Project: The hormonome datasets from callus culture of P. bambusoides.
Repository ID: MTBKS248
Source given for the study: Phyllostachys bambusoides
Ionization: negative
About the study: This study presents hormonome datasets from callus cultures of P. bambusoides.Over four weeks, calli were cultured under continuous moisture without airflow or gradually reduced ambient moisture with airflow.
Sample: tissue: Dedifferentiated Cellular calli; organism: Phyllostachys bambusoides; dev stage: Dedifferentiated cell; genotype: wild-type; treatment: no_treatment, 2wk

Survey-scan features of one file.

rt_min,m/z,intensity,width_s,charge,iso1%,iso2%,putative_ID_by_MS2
6.06,291.062,1.3e4,4,-,-,-,
6.07,291.135,2.5e4,6,-,-,-,
6.10,291.160,2.1e3,7,-,-,-,
6.14,291.091,1.8e5,8,-,-,-,
6.17,289.025,2.9e3,4,-,-,-,
6.19,289.166,5.4e6,3,-,-,-,
6.20,291.182,3.8e5,4,-,-,-,
6.20,291.172,9.8e4,3,-,-,-,
6.30,291.099,1.7e4,11,-,-,-,
6.34,290.988,1.6e3,4,-,-,-,
6.36,289.060,3.4e3,6,-,-,-,
6.37,289.076,2.1e4,5,-,-,-,
6.37,289.113,8.1e3,6,-,-,-,
6.38,291.145,4.2e4,12,-,-,-,
6.39,291.181,1.6e5,5,-,-,-,
6.40,289.105,1.8e3,3,-,-,-,
6.42,289.183,9.3e3,10,-,-,-,
6.43,291.160,2.1e3,5,-,-,-,
6.44,289.120,3.1e4,5,-,-,-,
6.45,289.051,9.2e3,6,-,-,-,
6.46,289.179,8.1e3,9,-,-,-,
6.48,291.091,6.4e5,5,-,-,-,
6.48,289.152,5.1e3,3,-,-,-,
6.50,291.160,1.4e3,2,-,-,-,
6.51,289.130,3.3e5,5,-,-,-,
6.51,291.053,6.1e3,6,-,-,-,
6.53,291.161,1.8e3,3,-,-,-,
6.56,290.988,2.3e3,3,-,-,-,
6.58,289.039,2.4e3,4,-,-,-,
6.59,291.181,1.8e5,4,-,-,-,
6.60,289.139,2.8e3,3,-,-,-,
6.60,291.108,4.0e4,16,-,-,-,
6.63,291.172,3.0e4,9,-,-,-,
6.64,289.166,1.7e6,10,-,-,-,
6.66,291.008,1.2e3,2,-,-,-,
6.66,289.105,3.2e3,2,-,-,-,
6.67,291.073,2.2e3,8,-,-,-,
6.69,291.161,1.8e3,4,-,-,-,
6.70,289.130,2.5e5,6,-,-,-,
6.71,291.195,1.4e3,4,-,-,-,
6.72,290.962,2.3e3,5,-,-,-,
6.72,288.965,1.0e4,5,-,-,-,
6.73,289.024,3.5e3,4,-,-,-,
6.73,289.104,3.0e3,3,-,-,-,
6.74,291.161,1.9e3,7,-,-,-,
6.74,289.084,1.3e4,6,-,-,-,
6.75,289.012,6.8e3,23,-,-,-,
6.77,291.182,1.3e5,6,-,-,-,
6.78,289.152,3.9e3,4,-,-,-,
6.79,289.144,1.8e3,2,-,-,-,
6.80,291.073,2.6e3,6,-,-,-,
6.88,289.120,1.6e4,7,-,-,-,
6.89,291.096,9.4e5,5,-,-,-,
6.93,289.183,1.1e4,7,-,-,-,
6.94,289.179,7.8e3,6,-,-,-,
6.97,291.145,1.7e5,6,-,-,-,
6.99,289.031,1.4e3,2,-,-,-,
7.01,289.050,3.1e3,8,-,-,-,
7.04,291.181,1.3e5,5,-,-,-,
7.06,289.166,2.5e6,5,-,-,-,
7.06,291.171,4.2e4,5,-,-,-,
7.08,291.135,1.9e5,24,-,-,-,
7.11,289.092,3.4e5,5,-,-,-,
7.12,291.109,3.5e4,9,-,-,-,
7.14,290.988,2.1e3,5,-,-,-,
7.14,291.073,1.5e3,2,-,-,-,
7.20,289.109,5.4e3,4,-,-,-,
7.21,291.091,8.1e4,7,-,-,-,
7.23,289.201,1.4e3,5,-,-,-,
7.23,291.145,3.3e5,5,-,-,-,
7.25,289.121,7.7e3,4,-,-,-,
7.27,291.171,5.6e4,5,-,-,-,
7.27,289.166,3.3e6,5,-,-,-,
7.28,291.099,2.6e4,6,-,-,-,
7.31,291.160,1.9e3,6,-,-,-,
7.36,291.074,1.5e3,3,-,-,-,
7.37,291.196,1.8e3,2,-,-,-,
7.37,291.126,1.6e3,3,-,-,-,
7.37,289.084,1.1e4,5,-,-,-,
7.38,289.121,2.0e4,5,-,-,-,
7.38,289.062,1.9e4,20,-,-,-,
7.39,291.161,1.6e3,3,-,-,-,
7.42,289.085,4.9e3,6,-,-,-,
7.43,291.008,1.4e3,3,-,-,-,
7.43,291.196,1.2e3,3,-,-,-,
7.45,291.160,1.8e3,4,-,-,-,
7.46,290.988,1.8e3,5,-,-,-,
7.47,291.124,1.9e3,3,-,-,-,
7.47,289.130,3.4e5,7,-,-,-,
7.49,291.072,2.7e3,3,-,-,-,
7.53,137.049,7.2e3,4,-,-,-,
7.53,137.044,1.4e3,6,-,-,-,
7.54,137.052,4.9e3,4,-,-,-,
7.54,137.061,3.3e3,3,-,-,-,
7.54,140.986,3.2e4,3,-,-,-,
7.54,141.019,1.9e4,71,-,-,-,
7.57,141.056,1.9e4,10,-,-,-,
7.57,137.036,3.1e3,5,-,-,-,
7.58,141.092,1.4e4,7,-,-,-,
7.58,140.986,3.7e4,2,-,-,-,
7.60,137.004,3.8e3,6,-,-,-,
7.61,136.992,3.4e3,11,-,-,-,
7.61,140.986,4.0e4,2,-,-,-,
7.63,137.036,3.5e3,3,-,-,-,
7.64,137.004,3.3e3,4,-,-,-,
7.67,137.020,3.2e4,6,-,-,-,
7.67,140.986,4.3e4,4,-,-,-,
7.70,137.044,1.6e3,3,-,-,-,
7.70,140.986,4.2e4,2,-,-,-,
7.75,141.017,4.5e4,71,-,-,-,
7.75,137.061,2.6e3,9,-,-,-,
7.76,136.991,3.2e3,3,-,-,-,
7.76,140.986,4.6e4,4,-,-,-,
7.76,141.056,1.3e4,5,-,-,-,
7.78,137.097,1.6e3,4,-,-,-,
7.79,137.004,3.9e3,16,-,-,-,
7.79,137.036,2.8e3,5,-,-,-,
7.80,136.991,3.4e3,3,-,-,-,
7.84,137.024,1.9e5,31,-,-,-,C7H5O3-
7.85,140.986,4.5e4,2,-,-,-,
7.86,141.050,1.7e4,8,-,-,-,
7.89,137.020,1.7e3,2,-,-,-,
7.89,141.031,3.7e3,8,-,-,-,
7.90,141.050,2.3e4,2,-,-,-,
7.91,136.999,1.3e3,7,-,-,-,
7.94,141.067,7.3e2,4,-,-,-,
7.95,137.036,3.2e3,8,-,-,-,
7.96,136.974,2.1e3,4,-,-,-,
7.96,137.097,8.1e2,3,-,-,-,
7.96,140.986,4.1e4,3,-,-,-,
8.01,137.061,4.8e3,7,-,-,-,
8.03,137.036,3.5e3,18,-,-,-,
8.04,141.050,7.4e5,7,-,-,-,
8.10,137.030,1.4e3,2,-,-,-,
8.13,137.025,2.1e5,14,-,-,-,
8.18,140.986,4.7e4,2,-,-,-,
8.18,141.092,1.6e4,16,-,-,-,
8.20,140.986,4.8e4,2,-,-,-,
8.25,137.061,3.5e3,10,-,-,-,
8.26,137.044,1.5e3,7,-,-,-,
8.28,136.992,2.9e3,15,-,-,-,
8.28,137.097,2.5e3,6,-,-,-,
8.31,137.036,3.0e3,3,-,-,-,
8.31,136.999,1.5e3,13,-,-,-,
8.33,140.986,3.5e4,3,-,-,-,
8.38,141.056,1.7e4,3,-,-,-,
8.40,140.986,4.1e4,4,-,-,-,
8.42,136.992,2.7e3,5,-,-,-,
8.44,140.986,4.5e4,2,-,-,-,
8.48,137.036,3.0e3,4,-,-,-,
8.48,137.049,1.8e3,5,-,-,-,
8.49,137.052,1.4e3,6,-,-,-,
8.50,141.067,7.1e2,3,-,-,-,
8.54,137.036,3.1e3,6,-,-,-,
8.55,137.097,8.7e2,3,-,-,-,
8.59,140.986,4.5e4,6,-,-,-,
8.62,136.992,3.0e3,14,-,-,-,
8.63,140.986,4.2e4,2,-,-,-,
8.63,141.092,2.2e4,7,-,-,-,
8.66,140.986,4.6e4,3,-,-,-,
8.68,136.992,2.6e3,2,-,-,-,
8.72,347.162,2.5e5,3,-,-,-,
8.73,349.105,1.2e4,18,-,-,-,
8.73,347.118,6.0e4,5,-,-,-,
8.81,347.172,1.4e6,4,-,-,-,
8.82,349.187,1.3e5,6,-,-,-,
8.82,349.115,2.9e4,5,-,-,-,
8.83,349.177,8.8e4,5,-,-,-,
8.86,347.162,6.9e4,5,-,-,-,
8.88,349.151,5.6e5,5,-,-,-,
8.88,347.089,1.6e5,4,-,-,-,
8.90,347.135,5.9e4,7,-,-,-,
8.99,347.066,3.3e3,3,-,-,-,
9.00,349.014,2.8e3,4,-,-,-,
9.04,347.126,5.0e4,10,-,-,-,
9.04,347.190,1.9e4,5,-,-,-,
9.06,349.163,2.9e6,4,-,-,-,
9.06,347.056,2.6e3,9,-,-,-,
9.09,349.051,5.2e3,2,-,-,-,
9.10,347.081,1.9e4,5,-,-,-,
9.11,349.177,1.3e4,9,-,-,-,
9.14,347.172,3.4e5,5,-,-,-,
9.17,347.162,4.6e4,5,-,-,-,
9.22,349.094,2.8e5,4,-,-,-,
9.23,347.145,2.1e3,3,-,-,-,
9.23,349.187,2.0e5,11,-,-,-,
9.23,347.055,1.8e3,3,-,-,-,
9.25,346.962,3.1e3,8,-,-,-,
9.25,347.227,2.5e3,4,-,-,-,
9.32,346.995,8.6e4,47,-,-,-,
9.36,347.126,3.7e4,8,-,-,-,
9.39,347.208,3.4e4,13,-,-,-,
9.41,347.135,6.5e5,4,-,-,-,
9.42,349.141,3.0e4,5,-,-,-,
9.46,347.162,1.1e4,5,-,-,-,
9.47,349.105,1.3e4,16,-,-,-,
9.54,174.049,1.3e3,4,-,-,-,
9.54,173.995,8.8e2,3,-,-,-,
9.55,178.974,8.9e2,2,-,-,-,
9.60,179.083,1.8e3,6,-,-,-,
9.64,179.088,7.0e4,5,-,-,-,
9.67,179.030,6.3e2,2,-,-,-,
9.68,174.020,1.7e3,20,-,-,-,
9.72,179.119,1.1e4,5,-,-,-,
9.74,173.996,5.1e2,2,-,-,-,
9.80,179.046,2.6e3,20,-,-,-,
9.84,174.085,1.4e5,5,-,-,-,
9.88,174.122,1.0e4,5,-,-,-,
9.88,179.083,1.2e3,7,-,-,-,
9.88,178.958,9.1e2,3,-,-,-,
9.89,179.056,5.6e3,63,-,-,-,
9.93,174.097,2.6e3,6,-,-,-,
9.96,174.049,9.2e2,2,-,-,-,
9.98,173.995,9.2e2,4,-,-,-,
9.99,178.978,4.6e4,70,-,-,-,
10.02,179.108,2.6e3,6,-,-,-,
10.05,179.083,1.3e3,3,-,-,-,
10.07,174.097,1.1e3,3,-,-,-,
10.09,174.041,2.1e3,45,-,-,-,
10.09,179.035,1.7e5,7,-,-,-,
10.13,179.048,6.5e4,5,-,-,-,
10.17,178.994,3.7e3,47,-,-,-,
10.22,179.002,2.6e3,4,-,-,-,
10.24,179.010,1.2e4,18,-,-,-,
10.25,174.049,1.0e3,14,-,-,-,
10.29,174.097,2.6e3,10,-,-,-,
10.30,179.119,1.0e4,5,-,-,-,
10.34,174.049,1.0e3,15,-,-,-,
10.35,179.083,7.8e2,3,-,-,-,
10.39,174.122,6.6e3,6,-,-,-,
10.43,174.020,1.4e3,9,-,-,-,
10.43,179.072,4.8e4,8,-,-,-,
10.46,179.108,1.6e3,8,-,-,-,
10.49,178.994,3.6e3,72,-,-,-,
10.58,179.079,3.8e3,4,-,-,-,
10.58,174.028,1.3e3,4,-,-,-,
10.61,179.088,8.6e5,5,-,-,-,
10.65,174.085,7.3e4,6,-,-,-,
10.68,174.110,1.5e3,6,-,-,-,
10.73,174.056,5.9e3,8,-,-,-,
10.75,174.020,1.8e3,22,-,-,-,
10.76,178.958,9.5e2,6,-,-,-,
10.81,173.995,1.0e3,3,-,-,-,
10.83,174.049,1.2e3,4,-,-,-,
10.85,174.077,8.8e2,4,-,-,-,
10.86,179.075,1.5e3,3,-,-,-,
10.89,179.083,5.2e2,2,-,-,-,
10.92,178.999,3.6e3,119,-,-,-,
10.94,174.077,5.6e2,3,-,-,-,
10.98,179.062,2.9e3,4,-,-,-,
11.03,174.110,3.4e3,6,-,-,-,
11.03,179.072,5.5e5,7,-,-,-,
11.05,174.122,1.9e4,5,-,-,-,
11.07,179.064,2.8e3,3,-,-,-,
11.11,174.085,2.7e4,8,-,-,-,
11.16,174.078,4.0e3,7,-,-,-,
11.17,173.995,1.1e3,6,-,-,-,
11.22,174.122,2.7e4,10,-,-,-,
11.23,179.072,4.8e5,6,-,-,-,
11.26,174.092,1.1e3,5,-,-,-,
11.27,173.926,9.4e2,4,-,-,-,
11.31,173.995,1.2e3,3,-,-,-,
11.33,179.026,2.1e3,2,-,-,-,
11.36,179.026,5.1e3,2,-,-,-,
11.39,179.035,1.1e6,6,-,-,-,
11.44,179.108,1.5e3,4,-,-,-,
11.45,179.046,2.5e3,4,-,-,-,
11.47,174.049,1.4e3,9,-,-,-,
11.53,262.935,9.5e2,2,-,-,-,
11.54,269.115,1.4e3,4,-,-,-,
11.54,263.056,4.6e3,22,-,-,-,
11.55,263.140,9.6e2,4,-,-,-,
11.56,269.140,1.6e5,9,-,-,-,
11.60,269.249,1.8e3,4,-,-,-,
11.61,263.112,2.0e4,9,-,-,-,
11.66,263.093,9.1e4,5,-,-,-,
11.68,263.068,2.6e3,18,-,-,-,
11.70,269.067,2.4e3,14,-,-,-,
11.72,269.115,1.2e3,6,-,-,-,
11.73,269.123,3.9e3,6,-,-,-,
11.81,263.140,2.0e3,8,-,-,-,
11.83,269.059,2.7e3,5,-,-,-,
11.84,263.150,8.7e3,7,-,-,-,
11.86,269.249,1.8e3,12,-,-,-,
11.96,269.249,1.2e3,3,-,-,-,
12.01,263.140,1.6e3,6,-,-,-,
12.02,262.935,1.4e3,2,-,-,-,
12.04,269.249,1.5e3,3,-,-,-,
12.05,263.093,5.0e4,9,-,-,-,
12.07,269.167,1.2e4,5,-,-,-,
12.09,269.006,9.9e2,3,-,-,-,
12.12,269.115,4.6e3,6,-,-,-,
12.14,263.129,1.9e4,6,-,-,-,
12.19,263.122,1.1e3,3,-,-,-,
12.20,269.103,3.0e5,5,-,-,-,
12.29,269.176,2.2e4,5,-,-,-,
12.32,269.249,1.6e3,10,-,-,-,
12.33,269.059,2.8e3,6,-,-,-,
12.33,269.023,2.2e3,5,-,-,-,
12.33,263.150,5.0e5,4,-,-,-,
12.34,269.067,2.6e3,16,-,-,-,
12.40,269.094,1.1e4,5,-,-,-,
12.41,269.159,8.0e3,5,-,-,-,
12.43,269.046,6.8e3,6,-,-,-,
12.43,263.042,1.6e3,3,-,-,-,
12.46,269.024,9.7e2,2,-,-,-,
12.46,263.104,9.7e5,5,-,-,-,
12.49,269.150,6.1e3,5,-,-,-,
12.54,269.059,2.7e3,6,-,-,-,
12.56,262.976,2.9e3,3,-,-,-,
12.57,269.249,1.3e3,8,-,-,-,
12.60,263.093,2.2e6,5,-,-,-,
12.64,269.124,1.3e3,3,-,-,-,
12.66,263.140,3.1e3,3,-,-,-,
12.68,262.976,2.4e3,5,-,-,-,
12.68,269.082,2.4e3,4,-,-,-,
12.68,269.059,2.4e3,6,-,-,-,
12.70,269.006,1.3e3,2,-,-,-,
12.70,268.999,1.2e3,2,-,-,-,
12.71,269.150,6.7e3,5,-,-,-,
12.78,269.046,2.5e3,5,-,-,-,
12.79,269.067,2.6e3,11,-,-,-,
12.79,263.150,2.6e4,5,-,-,-,
12.86,262.976,1.6e3,10,-,-,-,
12.86,269.068,1.9e3,10,-,-,-,
12.87,269.124,1.8e3,9,-,-,-,
12.88,263.129,7.2e4,4,-,-,-,
12.91,269.176,2.9e4,6,-,-,-,
12.94,269.159,9.6e2,2,-,-,-,
12.96,263.187,1.3e3,2,-,-,-,
12.98,269.103,6.7e4,6,-,-,-,
13.01,262.976,9.3e2,4,-,-,-,
13.04,268.999,1.8e3,3,-,-,-,
13.05,263.177,2.9e3,8,-,-,-,
13.07,269.166,1.5e6,5,-,-,-,
13.13,263.129,3.3e5,4,-,-,-,
13.14,269.176,2.3e4,7,-,-,-,
13.16,269.025,3.1e3,6,-,-,-,
13.16,263.150,5.7e3,6,-,-,-,
13.18,269.046,6.6e3,4,-,-,-,
13.18,263.025,4.7e3,5,-,-,-,
13.19,262.976,1.4e3,2,-,-,-,
13.21,269.140,1.8e5,9,-,-,-,
13.23,263.069,2.1e3,8,-,-,-,
13.24,269.059,2.0e3,6,-,-,-,
13.25,269.123,4.1e3,9,-,-,-,
13.28,269.088,1.2e4,105,-,-,-,
13.29,268.999,7.8e4,5,-,-,-,
13.36,269.067,2.2e3,23,-,-,-,
13.39,262.935,1.7e3,11,-,-,-,
13.42,269.159,2.6e3,9,-,-,-,
13.43,263.069,2.0e3,13,-,-,-,
13.43,263.042,1.4e3,3,-,-,-,
13.44,269.249,1.4e3,4,-,-,-,
13.53,263.042,1.4e3,8,-,-,-,
13.54,268.999,3.1e4,6,-,-,-,
13.54,269.082,5.4e3,8,-,-,-,
13.54,263.056,3.5e3,14,-,-,-,
13.56,269.124,1.8e3,6,-,-,-,
13.58,263.077,9.1e3,7,-,-,-,
13.58,262.976,1.5e3,7,-,-,-,
13.64,263.069,1.6e3,13,-,-,-,
13.66,263.042,1.3e3,3,-,-,-,
13.66,262.976,1.1e3,2,-,-,-,
13.69,269.115,2.4e3,9,-,-,-,
13.72,262.988,1.4e4,6,-,-,-,
13.74,269.094,4.0e3,4,-,-,-,
13.81,268.999,1.7e3,7,-,-,-,
13.82,263.041,1.7e3,3,-,-,-,
13.87,269.082,3.6e4,5,-,-,-,
13.88,269.176,3.8e4,7,-,-,-,
13.90,263.140,2.3e3,11,-,-,-,
13.90,263.068,1.5e3,6,-,-,-,
13.91,269.035,1.8e3,5,-,-,-,
13.92,262.935,1.7e3,14,-,-,-,
13.94,269.006,1.7e3,4,-,-,-,
13.97,263.056,2.8e3,22,-,-,-,
13.99,269.059,3.0e3,5,-,-,-,
13.99,269.067,1.9e3,10,-,-,-,
14.00,269.123,3.5e3,5,-,-,-,
14.02,269.115,1.4e3,11,-,-,-,
14.08,268.999,1.4e4,5,-,-,-,
14.08,263.150,1.2e4,11,-,-,-,
14.09,263.140,2.0e3,7,-,-,-,
14.11,263.177,1.1e3,2,-,-,-,
14.13,263.056,2.4e3,16,-,-,-,
14.17,269.159,1.2e3,2,-,-,-,
14.18,269.067,1.8e3,6,-,-,-,
14.19,262.934,1.5e3,15,-,-,-,
14.21,268.980,1.5e3,3,-,-,-,
14.25,263.042,1.3e3,5,-,-,-,
14.27,269.176,2.7e5,6,-,-,-,
14.28,263.068,1.2e3,4,-,-,-,
14.29,263.177,2.6e3,6,-,-,-,
14.32,269.184,1.2e3,2,-,-,-,
14.33,263.104,1.4e4,7,-,-,-,
14.36,269.017,2.6e3,5,-,-,-,
14.39,269.249,1.6e3,5,-,-,-,
14.40,269.130,1.7e3,4,-,-,-,
14.44,263.006,3.3e4,5,-,-,-,
